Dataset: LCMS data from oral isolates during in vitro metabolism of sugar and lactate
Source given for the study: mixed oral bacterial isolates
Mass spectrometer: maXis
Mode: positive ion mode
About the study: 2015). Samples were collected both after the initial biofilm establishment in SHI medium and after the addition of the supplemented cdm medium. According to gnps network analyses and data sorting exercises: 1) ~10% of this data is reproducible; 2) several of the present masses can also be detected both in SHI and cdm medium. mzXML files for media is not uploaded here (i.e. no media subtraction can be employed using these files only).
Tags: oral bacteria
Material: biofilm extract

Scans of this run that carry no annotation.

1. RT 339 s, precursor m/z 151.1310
strong (>30%): 134.095 135.104
medium (5-30%): 120.080 136.106 151.131
weak (<5%): 91.054 94.081 103.053 106.070 107.067 110.014 110.975 112.004 116.056 116.939 117.071 121.082 122.097 124.065 127.990 128.985 137.115

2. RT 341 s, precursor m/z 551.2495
strong (>30%): 341.104 551.242
medium (5-30%): 109.103 126.063 136.019 238.180 251.134 260.069 274.900 277.934 280.015 283.109 290.112 305.086 308.101 323.158 325.876 391.073 392.079 395.131 400.086 401.087 401.155 405.949 414.956 419.171 420.148 421.153 438.165 439.159 441.466 454.545 478.168 517.553 533.239 548.062

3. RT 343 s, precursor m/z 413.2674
strong (>30%): 165.978 248.066 391.076 392.075 400.082
medium (5-30%): 149.029 166.983 218.052 227.041 228.050 234.050 240.057 241.055 242.063 243.076 249.074 252.047 254.054 256.077 257.074 258.080 261.049 263.084 265.064 269.072 270.087 271.070 278.076 279.117 286.975 313.152 323.219 338.912 365.991 391.677 401.082

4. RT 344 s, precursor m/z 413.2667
strong (>30%): 391.074 400.078
medium (5-30%): 112.964 166.984 167.985 207.071 228.047 235.052 240.061 241.060 242.062 247.071 248.065 249.066 249.196 255.076 256.075 263.066 268.063 269.072 278.082 279.080 282.070 295.048 315.063 323.026 325.057 337.678 342.236 361.145 380.144 390.068 401.080 402.078

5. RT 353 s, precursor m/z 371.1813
strong (>30%): 122.976 125.992 131.000 159.119 161.902 182.953 193.996 201.049 203.067 203.092 205.102 205.950 227.033 229.916 246.920 263.948 265.930 272.908 304.104 318.997 323.112 329.996 330.994 340.009 348.015 349.115 349.963

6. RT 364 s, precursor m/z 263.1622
strong (>30%): 261.106 261.137 263.160
medium (5-30%): 95.088 98.977 104.076 131.002 134.993 145.050 151.035 152.013 158.114 160.047 175.012 203.055 205.074 216.972 223.053 226.167 226.988 228.974 229.115 233.027 247.124 259.130

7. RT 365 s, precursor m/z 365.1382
strong (>30%): 365.136
medium (5-30%): 136.073 169.972 179.004 197.130 210.094 233.054 237.996 251.085 251.107 252.123 259.072 261.107 261.139 271.112 273.181 284.204 286.069 287.113 294.024 297.069 297.182 304.034 309.024 320.103 320.132 321.016 321.226 323.105 326.922 332.001 332.219 339.231 346.068 361.146 363.267

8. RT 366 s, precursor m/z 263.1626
strong (>30%): 263.164
medium (5-30%): 95.086 107.047 114.955 149.007 150.017 153.126 158.039 163.039 164.945 165.129 172.080 174.988 176.939 180.956 183.983 185.100 194.118 204.063 206.919 214.216 222.088 225.031 229.073 233.021 239.078 244.064 245.045 247.158 248.157 250.140 253.104 255.099 257.017 261.107 261.133

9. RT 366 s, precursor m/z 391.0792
strong (>30%): 391.078
medium (5-30%): 166.988 167.996 228.995 242.071 247.058 248.066 249.074 257.054 267.077 278.074 280.069 297.985 305.042 319.150 340.148 348.001 359.997 370.046 373.134

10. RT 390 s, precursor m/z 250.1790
strong (>30%): 250.177
medium (5-30%): 97.991 107.085 123.078 128.965 131.002 133.091 144.978 146.998 153.957 154.081 163.978 173.105 185.019 185.927 188.995 190.928 195.073 204.143 207.197 209.121 210.946 211.131 217.101 226.152 232.105 233.158 235.003 239.146

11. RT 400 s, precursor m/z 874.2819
strong (>30%): 874.276
medium (5-30%): 149.017 250.171 251.031 255.109 328.237 355.135 389.094 458.952 483.173 496.865 533.999 590.168 608.079 622.035 623.895 644.015 648.172 668.859 671.956 673.871 693.001 722.185 722.230 724.621 778.939 783.467 814.217 815.270 816.231 843.639 859.268 860.270 862.238 872.089 872.272

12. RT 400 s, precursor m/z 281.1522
strong (>30%): 281.150
medium (5-30%): 149.131 153.119 163.973 179.068 181.018 182.910 186.994 193.957 198.911 200.021 207.174 208.916 221.184 238.140 238.168 248.001 248.070 251.107 263.121 263.147 279.120

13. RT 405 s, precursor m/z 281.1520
strong (>30%): 281.151
medium (5-30%): 115.036 136.122 141.079 143.110 146.058 147.085 153.055 156.096 159.051 161.991 166.098 167.022 167.143 181.146 184.956 185.002 186.062 193.993 207.983 233.015 241.188 245.163 246.189 247.237 253.196 258.986 262.221 265.249 279.137
weak (<5%): 118.943 208.143 233.088 234.979 261.197

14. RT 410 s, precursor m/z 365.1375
strong (>30%): 365.135
medium (5-30%): 110.974 135.118 159.029 190.030 203.021 204.923 220.954 239.931 241.129 257.141 259.922 260.982 271.899 281.084 283.972 295.958 300.857 307.986 311.197 317.208 318.141 319.893 323.191 323.223 330.176 336.977 338.169 341.243 342.078 342.262 343.021 345.180 359.250 363.210 363.286

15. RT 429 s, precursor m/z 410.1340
strong (>30%): 410.130
medium (5-30%): 116.050 134.965 162.037 174.057 205.082 218.994 219.108 241.055 243.077 246.946 266.076 278.077 288.095 295.096 325.855 337.061 340.222 341.243 344.109 359.240 371.080 382.110 387.255 391.079 400.081 408.097

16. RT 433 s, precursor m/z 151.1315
strong (>30%): 135.104
medium (5-30%): 120.081 134.096 136.106 151.131
weak (<5%): 91.054 94.062 106.063 107.086 109.085 118.067 121.082 128.017 132.004 137.045 137.103 137.120 149.114

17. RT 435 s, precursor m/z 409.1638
strong (>30%): 409.162
medium (5-30%): 116.050 120.080 134.977 137.131 164.039 165.977 172.115 206.010 228.980 243.067 249.074 269.009 269.084 284.053 291.113 295.970 307.016 316.043 317.173 325.977 349.196 352.271 355.956 364.132 379.989 380.175 389.282 391.083 400.080 405.901 407.293

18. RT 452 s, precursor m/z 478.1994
strong (>30%): 478.198
medium (5-30%): 91.056 131.066 148.074 174.060 175.087 176.024 211.091 240.132 253.096 253.134 271.137 276.123 279.121 297.123 298.122 300.151 302.164 330.411 332.177 333.145 343.123 343.165 359.157 361.142 363.168 385.006 387.144 388.159 390.182 392.891 437.200 450.201 451.208 460.196 461.187

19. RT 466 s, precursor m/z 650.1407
strong (>30%): 527.153 650.135
medium (5-30%): 231.020 339.186 355.184 438.786 475.965 496.139 497.139 498.149 500.163 509.143 510.151 511.143 512.162 513.240 525.189 526.148 528.150 540.154 542.132 548.121 555.150 556.154 557.163 569.165 578.095 591.123 592.128 593.120 594.678 612.470 616.181 617.181 632.194 648.156

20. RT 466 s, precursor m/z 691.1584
strong (>30%): 650.140
medium (5-30%): 166.062 337.101 357.001 410.045 432.199 459.984 466.121 514.123 525.170 528.155 554.188 555.164 557.162 575.113 585.897 591.119 592.126 593.127 614.166 615.168 616.171 617.145 617.177 642.373 646.121 647.199 648.157 649.161 649.479 651.140 652.134 653.140 668.141 673.137 675.153

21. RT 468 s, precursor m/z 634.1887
strong (>30%): 557.160 616.174
medium (5-30%): 162.062 213.120 310.993 347.911 366.144 390.143 423.305 457.836 495.181 497.162 498.148 499.153 513.162 522.146 543.005 557.082 558.161 571.401 600.096 601.150 606.147 610.137 614.171 615.165 616.416 617.176 618.132 618.184 626.203 628.107 631.119 631.164 632.172 632.319

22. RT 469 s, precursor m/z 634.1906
strong (>30%): 557.161 616.173
medium (5-30%): 109.024 309.140 316.110 335.222 339.844 404.035 428.092 435.528 444.055 467.489 480.526 498.149 510.160 529.131 543.136 543.293 556.162 558.162 559.131 559.176 560.173 566.171 572.134 574.134 576.172 587.049 595.173 614.186 615.162 617.174 618.189 619.152 631.179 632.164

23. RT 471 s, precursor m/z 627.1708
strong (>30%): 616.172 617.172 624.036
medium (5-30%): 162.965 167.998 210.120 259.986 280.999 297.178 311.130 332.085 332.960 336.057 365.002 465.902 481.945 498.162 500.189 510.187 522.139 533.931 534.837 557.154 561.115 594.175 603.812 615.191 616.105 618.188 619.142 619.174 624.183 624.317 625.033 625.138 627.164

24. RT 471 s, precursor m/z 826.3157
strong (>30%): 616.176 617.175
medium (5-30%): 232.059 386.468 456.946 498.153 542.143 555.158 557.179 613.859 614.175 615.149 615.194 616.243 617.073 618.179 620.177 626.881 627.948 629.065 644.015 646.131 655.126 657.211 658.206 662.923 663.107 666.653 666.802 667.121 685.004 685.092 711.900 736.979 739.109 754.719

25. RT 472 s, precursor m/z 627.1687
strong (>30%): 616.171 624.023
medium (5-30%): 160.122 169.001 232.104 276.149 288.937 333.948 338.275 351.181 365.139 456.967 469.095 470.048 478.996 480.984 486.074 496.009 512.328 521.139 522.138 535.115 540.157 544.142 579.435 594.165 597.014 601.155 612.176 614.194 617.181 619.650 622.035 623.000 623.038 625.034

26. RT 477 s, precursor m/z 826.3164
strong (>30%): 616.173 617.180
medium (5-30%): 296.980 356.438 381.982 392.892 419.787 432.092 474.989 477.008 496.125 518.913 521.135 557.162 557.802 585.281 615.152 615.185 617.974 627.599 632.635 635.180 636.158 643.978 644.028 653.899 655.875 656.181 658.114 663.640 673.133 709.094 714.063 725.071 782.115 806.055

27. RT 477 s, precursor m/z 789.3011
strong (>30%): 616.176 617.173
medium (5-30%): 141.138 165.060 171.059 172.982 243.949 340.923 346.987 412.386 472.541 498.126 541.254 557.156 558.153 613.155 619.181 624.646 632.640 643.992 655.130 661.151 673.119 674.502 674.972 675.226 676.100 691.583 700.106 700.148 710.133 712.341 717.370 729.155 765.088 784.532

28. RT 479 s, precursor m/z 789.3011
strong (>30%): 616.172 617.176
medium (5-30%): 135.003 153.094 436.122 444.676 447.252 456.997 465.868 469.535 481.434 482.496 488.028 521.141 540.018 557.175 558.154 603.539 614.177 616.066 618.186 623.045 641.128 644.013 654.145 663.210 672.158 672.627 673.135 688.117 690.147 700.133 713.553 721.020 732.028 786.512

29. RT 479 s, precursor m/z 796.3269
strong (>30%): 616.173 617.176
medium (5-30%): 151.004 165.926 181.128 258.941 452.067 459.473 478.905 480.278 502.172 502.980 557.163 559.146 569.372 571.539 587.116 593.548 614.171 616.090 616.294 616.382 618.188 619.172 634.185 658.774 678.332 679.240 707.008 719.189 722.143 726.288 729.257 744.090 749.229 758.102

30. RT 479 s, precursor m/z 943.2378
strong (>30%): 616.175
medium (5-30%): 323.288 327.225 328.191 355.180 421.223 557.712 614.179 615.169 615.804 617.178 618.187 619.196 620.698 622.007 636.600 656.178 662.907 663.107 678.151 679.172 680.148 694.485 716.496 723.406 726.058 739.954 772.925 773.694 789.411 797.630 844.079 857.337 865.602 868.696 923.572

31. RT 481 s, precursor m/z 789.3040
strong (>30%): 616.175 617.177
medium (5-30%): 437.194 557.162 558.160 614.178 615.184 618.177 672.140
weak (<5%): 256.745 396.953 559.176 616.258 616.310 634.196 676.493 700.116

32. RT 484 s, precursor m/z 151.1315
strong (>30%): 135.104
medium (5-30%): 118.065 120.080 134.096 136.107 151.131
weak (<5%): 92.056 103.051 107.080 110.012 122.097 132.077 133.090 136.996 137.106 146.099 148.110 149.129

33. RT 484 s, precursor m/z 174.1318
strong (>30%): 174.130
medium (5-30%): 90.980 92.969 114.011 116.989 118.070 122.020 132.002 132.081 132.964 135.003 136.936 143.008 146.099 149.085 150.017 151.016 156.957 157.005 157.062

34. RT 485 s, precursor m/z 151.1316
strong (>30%): 134.096 135.104
medium (5-30%): 120.081 136.106 151.131
weak (<5%): 107.072 108.085 121.084 122.095 125.102 128.064 132.002 137.057

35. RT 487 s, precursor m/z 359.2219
strong (>30%): 357.204 359.220
medium (5-30%): 101.957 121.064 164.111 169.097 183.983 198.098 199.107 201.021 220.079 227.972 229.107 241.160 242.119 243.077 283.098 285.973 291.195 293.212 299.082 299.199 301.023 313.199 316.964 319.104 320.079 335.193 336.375 338.092 341.205 343.784 345.081 347.017 349.111 353.027

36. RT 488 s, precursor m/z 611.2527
strong (>30%): 555.166
medium (5-30%): 227.114 263.114 276.957 297.124 309.112 313.117 325.287 337.079 338.913 343.917 351.130 384.936 399.153 415.062 416.149 417.185 440.936 443.929 450.199 476.180 477.177 477.995 480.179 496.151 512.131 526.134 537.162 556.169 557.160 557.280 564.231 578.622 583.253 609.081 611.247

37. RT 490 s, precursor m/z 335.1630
strong (>30%): 335.161
medium (5-30%): 105.071 134.975 149.134 163.070 167.993 201.129 210.967 215.173 239.183 243.216 245.188 247.171 247.215 248.076 249.942 251.167 257.959 258.999 260.943 260.972 282.195 285.003 289.073 289.215 290.889 292.303 295.127 299.213 311.120 311.222 317.213 321.187 331.212 333.127 333.163

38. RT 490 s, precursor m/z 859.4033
strong (>30%): 616.175 617.179
medium (5-30%): 135.003 240.104 242.243 266.168 312.290 315.007 328.241 349.063 355.000 385.085 386.911 397.957 529.310 575.309 579.503 600.238 614.155 614.191 615.483 618.180 634.182 638.892 643.997 657.201 676.421 680.937 707.929 712.830 766.950 769.294 778.912 798.924 815.002 859.413

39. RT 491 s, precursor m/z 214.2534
strong (>30%): 214.249
medium (5-30%): 98.060 111.970 119.958 123.045 147.984 154.071 154.964 164.940 164.984 170.070 172.128 174.993 195.067 211.140 212.043 212.151

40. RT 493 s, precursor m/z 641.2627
strong (>30%): 135.007 203.129 203.989 211.146 217.031 249.916 270.968 309.115 331.954 351.226 368.899 408.950 425.913 438.194 464.126 464.889 485.127 498.077 502.823 539.986 541.907 562.894 572.153 588.120 590.153 604.130 605.643 605.990 616.171 626.647 631.639 638.317 639.159 639.271 639.348 639.460
